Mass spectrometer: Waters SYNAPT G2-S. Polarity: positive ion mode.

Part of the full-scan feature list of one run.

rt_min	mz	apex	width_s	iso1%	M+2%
11.65	257.098	2.2e2	88	-	-
11.72	111.092	8.4e2	235	-	-
11.72	135.092	2.6e2	91	-	-
11.72	229.156	2.5e2	51	-	-
11.72	237.169	2.4e2	47	-	-
11.72	768.704	2.1e2	59	-	-
11.72	843.686	2.0e2	34	-	-
11.72	399.306	1.9e2	44	-	-
11.78	335.123	8.4e2	24	-	-
11.78	469.327	8.0e2	23	-	-
11.78	603.538	7.0e2	21	-	-
11.78	829.680	3.9e2	28	-	-
11.78	192.175	3.8e2	16	-	-
11.78	841.723	3.3e2	94	-	-
11.78	192.138	2.5e2	98	-	-
11.78	316.183	2.2e2	99	-	-
11.78	191.104	1.9e2	28	-	-
11.86	163.098	7.3e2	206	-	-
11.86	190.134	3.0e2	134	-	-
11.86	221.163	2.9e2	60	-	-
11.86	164.108	2.8e2	31	-	-
11.86	162.127	2.4e2	103	-	-
11.86	208.133	2.0e2	43	-	-
11.86	173.109	1.7e2	36	-	-
11.86	761.578	1.7e2	24	-	-
11.92	150.092	3.3e2	91	-	-
11.92	167.079	3.2e2	99	-	-
11.92	203.130	2.2e2	24	-	-
11.92	200.184	2.1e2	28	-	-
11.92	299.183	1.9e2	67	-	-
11.92	158.155	1.8e2	20	-	-
11.92	802.689	1.6e2	39	-	-
11.97	279.093	1.8e3	132	-	-
11.97	149.107	3.6e2	59	-	-
11.97	717.562	3.6e2	86	-	-
11.97	772.611	3.1e2	55	77	-
11.97	761.566	2.8e2	44	-	-
11.97	271.168	2.7e2	51	-	-
11.97	243.084	2.1e2	55	-	-
12.05	745.593	1.0e3	32	37	-
12.05	631.113	6.4e2	13	-	-
12.05	355.071	5.7e2	21	-	-
12.05	163.123	2.9e2	31	-	-
12.05	206.190	2.6e2	63	-	-
12.05	183.114	2.2e2	28	-	-
12.05	190.110	1.9e2	32	-	-
12.05	206.127	1.5e2	16	-	-
12.05	271.115	1.5e2	24	-	-
12.11	604.535	4.1e2	83	-	-
12.11	136.022	4.1e2	88	-	-
12.11	174.103	3.5e2	24	-	-
12.11	120.081	3.0e2	210	-	-
12.11	136.062	2.5e2	75	-	-
12.11	361.236	2.4e2	47	-	-
12.11	220.207	1.8e2	31	-	-
12.19	123.092	1.4e3	245	-	-
12.19	771.604	6.0e2	36	-	-
12.19	162.103	5.9e2	201	-	-
12.19	705.131	5.6e2	13	-	-
12.19	329.192	4.0e2	67	-	-
12.19	797.623	3.0e2	31	-	-
12.19	277.105	2.7e2	75	-	-
12.19	136.076	2.5e2	63	-	-
12.19	219.111	2.2e2	51	-	-
12.19	399.244	2.0e2	60	-	-
12.19	813.650	1.6e2	28	-	-
12.24	136.087	4.0e2	103	-	-
12.24	165.139	3.5e2	78	-	-
12.24	689.529	3.3e2	163	-	-
12.24	425.134	3.3e2	40	-	-
12.24	152.107	2.9e2	47	-	-
12.24	551.503	2.1e2	31	-	-
12.24	212.119	1.7e2	63	-	-
12.24	279.187	1.4e2	24	-	-
12.32	357.147	2.6e3	24	16	-
12.32	575.501	1.2e3	103	-	-
12.32	839.709	1.0e3	44	-	-
12.32	301.162	8.9e2	253	26	-
12.32	331.209	6.8e2	107	-	-
12.32	649.518	6.4e2	76	-	-
12.32	309.203	5.3e2	127	-	-
12.32	841.714	5.3e2	28	-	-
12.32	829.665	4.7e2	83	-	-
12.32	836.769	4.5e2	44	-	-
12.32	573.493	3.9e2	47	-	-
12.32	180.102	3.3e2	107	-	-
12.32	262.180	3.2e2	75	-	-
12.32	295.150	3.1e2	28	-	-
12.32	164.106	3.1e2	174	-	-
12.32	794.729	3.0e2	15	-	-
12.32	309.167	2.2e2	75	-	-
12.32	248.166	2.1e2	59	-	-
12.32	102.128	1.4e2	36	-	-
12.38	846.753	2.1e3	72	-	-
12.38	601.516	1.3e3	126	40	-
12.38	578.522	7.5e2	63	23	-
12.38	701.641	6.9e2	23	-	-
12.38	768.702	4.8e2	55	-	-
12.38	233.078	4.7e2	111	-	-
12.38	827.705	4.3e2	36	-	-
12.38	207.111	3.7e2	71	-	-
12.38	848.752	3.4e2	16	-	-
12.38	295.188	3.2e2	55	-	-
12.38	166.120	2.8e2	55	-	-
12.38	132.078	2.7e2	63	-	-
12.38	413.321	2.7e2	39	-	-
12.38	194.129	2.5e2	55	-	-
12.38	696.007	2.3e2	16	-	-
12.38	228.231	2.2e2	39	-	-
12.38	293.135	2.0e2	36	-	-
12.38	338.342	1.5e2	28	-	-
12.38	351.155	1.5e2	36	-	-
12.43	335.125	1.3e3	24	-	-
12.43	355.283	1.2e3	15	-	-
12.43	820.737	9.9e2	67	72	19
12.43	414.270	5.2e2	44	-	-
12.43	810.748	4.5e2	16	-	-
12.43	152.082	4.4e2	99	-	-
12.43	287.146	4.3e2	95	-	-
12.43	343.175	3.8e2	24	-	-
12.43	835.757	3.6e2	51	-	-
12.43	153.114	3.5e2	115	-	-
12.43	327.251	3.0e2	24	-	-
12.43	789.633	2.7e2	24	-	-
12.43	687.625	2.5e2	23	-	-
12.43	267.155	2.4e2	23	-	-
12.43	307.151	2.0e2	55	-	-
12.51	110.071	7.2e2	166	-	-
12.51	578.516	5.7e2	47	-	-
12.51	305.158	3.8e2	103	-	-
12.51	313.160	3.4e2	40	-	-
12.51	235.130	3.4e2	99	-	-
12.51	178.159	3.0e2	80	-	-
12.51	789.690	2.3e2	43	-	-
12.51	217.144	2.0e2	70	-	-
12.57	261.131	1.4e3	166	-	-
12.57	250.178	4.4e2	13	-	-
12.57	815.659	4.0e2	47	-	-
12.57	273.131	3.5e2	71	-	-
12.57	180.113	3.5e2	55	-	-
12.57	182.191	3.4e2	115	-	-
12.57	207.124	3.1e2	98	-	-
12.57	123.100	2.9e2	166	-	-
12.57	799.644	2.7e2	62	-	-
12.57	137.071	2.7e2	106	-	-
12.57	237.170	2.3e2	32	-	-
12.57	172.113	2.2e2	96	-	-
12.57	168.112	2.0e2	44	-	-
12.57	121.089	1.8e2	63	-	-
12.57	192.149	1.7e2	16	-	-
12.65	215.089	6.3e2	265	-	-
12.65	842.663	3.1e2	28	-	-
12.65	175.085	2.9e2	44	-	-
12.65	134.096	2.7e2	138	-	-
12.65	167.118	2.6e2	63	-	-
12.65	208.144	2.4e2	28	-	-
12.70	175.132	5.6e2	275	-	-
12.70	109.076	5.4e2	92	-	-
12.70	187.096	4.4e2	44	-	-
12.70	177.114	4.2e2	107	-	-
12.70	650.521	2.6e2	59	-	-
12.70	163.124	2.5e2	39	-	-
12.70	797.631	1.9e2	20	-	-
12.78	236.167	1.1e3	238	-	-
12.78	130.065	5.0e2	59	-	-
12.78	255.121	5.0e2	134	-	-
12.78	164.144	4.5e2	51	-	-
12.78	273.096	4.0e2	44	-	-
12.78	355.151	3.7e2	24	-	-
12.78	259.152	3.5e2	41	-	-
12.78	194.127	3.4e2	44	-	-
12.78	156.081	3.2e2	213	-	-
12.78	647.485	2.2e2	36	-	-
12.84	199.181	1.1e3	127	-	-
12.84	280.096	3.4e2	94	-	-
12.84	612.175	3.3e2	20	-	-
12.84	801.698	3.3e2	32	-	-
12.84	229.103	3.2e2	31	-	-
12.84	283.224	3.1e2	20	-	-
12.84	221.076	3.1e2	47	-	-
12.84	177.102	1.8e2	15	-	-
12.90	624.503	3.3e2	39	-	-
12.90	782.709	3.1e2	32	-	-
12.90	207.111	3.0e2	32	-	-
12.90	277.177	2.7e2	72	-	-
12.90	326.376	2.6e2	67	-	-
12.90	349.185	2.4e2	36	-	-
12.90	249.185	1.4e2	39	-	-
12.97	577.518	1.7e3	36	-	-
12.97	758.221	1.5e3	28	70	61
12.97	599.501	1.5e3	155	19	-
12.97	782.722	9.6e2	72	-	-
12.97	603.532	9.5e2	103	-	-
12.97	243.120	8.8e2	245	-	-
12.97	293.172	7.4e2	52	-	-
12.97	573.485	5.2e2	55	-	-
12.97	239.089	4.9e2	41	-	-
12.97	576.505	4.8e2	67	-	-
12.97	399.250	4.5e2	31	-	-
12.97	794.718	4.4e2	28	-	-
12.97	125.108	4.4e2	166	-	-
12.97	226.159	4.0e2	91	-	-
12.97	625.515	4.0e2	32	-	-
12.97	259.115	4.0e2	36	-	-
12.97	151.123	3.9e2	197	-	-
12.97	816.709	3.4e2	44	-	-
12.97	337.234	3.3e2	24	-	-
12.97	277.142	3.1e2	63	-	-
12.97	325.200	3.0e2	115	-	-
12.97	295.152	3.0e2	39	-	-
12.97	265.141	2.6e2	86	-	-
12.97	201.107	2.6e2	28	-	-
12.97	549.486	2.5e2	72	-	-
12.97	190.134	2.5e2	36	-	-
12.97	172.152	2.1e2	28	-	-
12.97	429.322	1.9e2	31	-	-
12.97	159.092	1.8e2	68	-	-
13.03	787.678	3.1e3	28	-	-
13.03	808.738	1.8e3	59	55	36
13.03	847.757	1.3e3	20	37	-
13.03	301.140	1.1e3	39	-	-
13.03	783.725	8.2e2	24	-	-
13.03	354.284	6.4e2	87	-	-
13.03	279.157	4.7e2	39	-	-
13.03	149.083	4.7e2	87	-	-
13.03	759.210	3.9e2	32	-	-
13.03	200.237	3.3e2	36	-	-
13.03	147.092	3.3e2	24	-	-
13.03	302.078	2.7e2	72	-	-
13.03	844.705	2.7e2	60	-	-
13.03	822.752	2.4e2	52	-	-
13.11	581.003	6.5e2	24	-	-
13.11	593.694	5.1e2	20	-	-
13.11	329.229	2.9e2	119	-	-
13.11	135.092	2.5e2	44	-	-
13.17	144.982	1.6e3	64	-	-
13.17	257.136	1.4e3	107	-	-
13.17	174.128	1.1e3	253	-	-
13.17	315.177	8.6e2	246	-	-
13.17	445.222	7.7e2	16	-	-
13.17	551.322	7.7e2	16	-	-
13.17	366.139	6.8e2	64	-	-
13.17	771.457	6.8e2	16	-	-
13.17	565.995	6.6e2	20	-	-
13.17	274.171	5.2e2	80	-	-
13.17	317.137	4.7e2	95	-	-
13.17	580.668	3.2e2	32	-	-
13.17	263.162	3.1e2	91	-	-
13.24	103.956	2.9e3	76	-	-
13.24	839.708	2.6e3	15	-	-
13.24	107.967	1.6e3	20	-	-
13.24	413.265	1.6e3	28	31	-
13.24	243.942	1.6e3	15	-	-
13.24	105.954	1.2e3	103	-	-
13.24	341.266	8.2e2	20	-	-
13.24	639.378	7.8e2	20	-	-
13.24	218.108	7.4e2	84	-	-
13.24	297.240	7.0e2	31	-	-
13.24	827.706	5.2e2	23	-	-
13.24	289.155	5.0e2	31	-	-
13.24	313.162	4.4e2	131	-	-
13.24	178.122	4.0e2	40	-	-
13.24	843.704	3.6e2	67	-	-
13.24	746.596	2.7e2	33	-	-
13.30	122.097	3.3e3	242	-	-
13.30	803.648	1.6e3	25	-	-
13.30	148.087	1.1e3	255	-	-
13.30	231.123	1.1e3	20	-	-
13.30	146.981	8.8e2	28	-	-
13.30	800.684	6.9e2	28	-	-
13.30	842.722	5.7e2	44	-	-
13.30	193.133	3.9e2	59	-	-
13.30	157.084	3.1e2	23	-	-
13.36	140.068	2.3e3	25	-	-
13.36	165.114	2.2e3	36	-	-
13.36	189.114	2.1e3	12	-	-
13.36	271.166	1.8e3	17	-	-
13.44	133.929	3.1e3	13	-	-
13.44	130.958	2.5e3	13	-	-
13.44	122.964	1.4e3	21	-	-
13.44	112.967	1.1e3	25	-	-
13.44	204.888	1.1e3	16	-	-
13.44	133.064	8.5e2	28	-	-
13.44	156.890	7.7e2	16	-	-
13.44	137.964	6.9e2	25	-	-
13.44	134.943	6.6e2	36	-	-
13.44	197.916	5.6e2	44	-	-
13.44	125.965	4.9e2	25	-	-
13.50	142.976	1.7e3	16	-	-
13.50	108.961	1.4e3	16	-	-
13.50	109.969	7.7e2	20	-	-
13.58	115.979	5.5e2	20	-	-
13.58	127.979	4.1e2	39	-	-
13.58	104.009	3.7e2	47	-	-
13.58	119.090	3.1e2	25	-	-
13.58	280.873	2.7e2	44	-	-
13.64	230.890	1.3e3	36	-	-
13.64	213.889	3.1e2	68	-	-
13.64	186.899	2.1e2	47	-	-
13.71	141.959	2.2e3	47	-	-
13.71	202.895	2.1e2	39	-	-
13.77	206.949	3.6e2	55	-	-
13.77	162.938	3.3e2	59	-	-
13.83	111.968	9.2e2	44	-	-
13.83	135.993	7.0e2	28	-	-
13.83	188.937	6.1e2	43	-	-
13.83	205.913	3.8e2	16	-	-
13.83	297.874	3.6e2	28	-	-
13.83	168.918	3.3e2	55	-	-
13.83	153.933	3.2e2	28	-	-
13.83	103.008	2.0e2	35	-	-
13.83	183.958	1.8e2	31	-	-
13.83	157.962	1.8e2	20	-	-
13.91	158.962	1.8e3	59	-	-
13.91	149.907	9.1e2	75	-	-
13.91	219.898	8.6e2	47	-	-
13.91	210.939	6.2e2	47	-	-
13.91	367.832	5.0e2	16	-	-
13.91	411.754	4.4e2	44	-	-
13.91	303.884	3.3e2	59	-	-
13.91	252.899	2.9e2	31	-	-
13.96	112.956	2.6e3	55	-	-
13.96	275.889	7.4e2	39	-	-
13.96	234.863	5.6e2	47	-	-
13.96	173.930	4.7e2	55	-	-
13.96	177.967	3.6e2	24	-	-
13.96	238.936	3.5e2	28	-	-
13.96	328.876	2.8e2	20	-	-
13.96	136.463	2.0e2	24	-	-
14.04	385.839	5.6e2	59	-	-
14.04	218.868	4.5e2	24	-	-
14.04	263.873	2.5e2	44	-	-
14.04	371.869	2.4e2	24	-	-
14.04	331.844	2.1e2	31	-	-
14.04	192.912	1.7e2	32	-	-
14.04	301.851	1.4e2	28	-	-
14.10	227.950	2.8e2	36	-	-
14.10	399.800	2.6e2	44	-	-
14.10	386.833	2.6e2	24	-	-
14.10	110.961	2.5e2	56	-	-
14.10	367.891	1.9e2	32	-	-
14.18	216.931	2.8e2	20	-	-
14.18	267.950	2.6e2	36	-	-
14.18	124.976	2.4e2	44	-	-
14.23	251.902	9.1e2	47	-	-
14.23	229.156	5.3e2	47	-	-
14.23	232.984	3.1e2	28	-	-
14.23	325.861	3.0e2	36	-	-
14.23	193.934	3.0e2	36	-	-
14.23	172.861	2.8e2	47	-	-
14.23	212.397	2.8e2	44	-	-
14.23	269.877	2.4e2	39	-	-
14.23	305.862	2.4e2	36	-	-
14.37	262.858	5.9e2	72	-	-
14.37	169.907	3.7e2	47	-	-
14.37	170.928	2.8e2	40	-	-
14.37	183.930	2.8e2	44	-	-
14.37	246.862	2.4e2	44	-	-
14.37	172.409	2.2e2	24	-	-
14.37	253.908	1.7e2	36	-	-
14.37	345.856	1.3e2	28	-	-
14.37	210.926	1.1e2	31	-	-
14.43	309.080	3.4e2	55	-	-
14.43	177.958	3.3e2	34	-	-
14.43	280.097	1.6e2	31	-	-
14.43	365.825	1.3e2	24	-	-
14.43	326.866	1.2e2	23	-	-
14.43	131.972	1.2e2	23	-	-
14.50	170.098	3.7e2	24	-	-
14.50	149.023	2.7e2	52	-	-
14.50	328.882	1.6e2	23	-	-
14.50	187.406	1.2e2	23	-	-
14.56	239.958	4.5e2	20	-	-
14.64	251.957	2.3e2	28	-	-
14.69	207.985	4.6e2	20	-	-
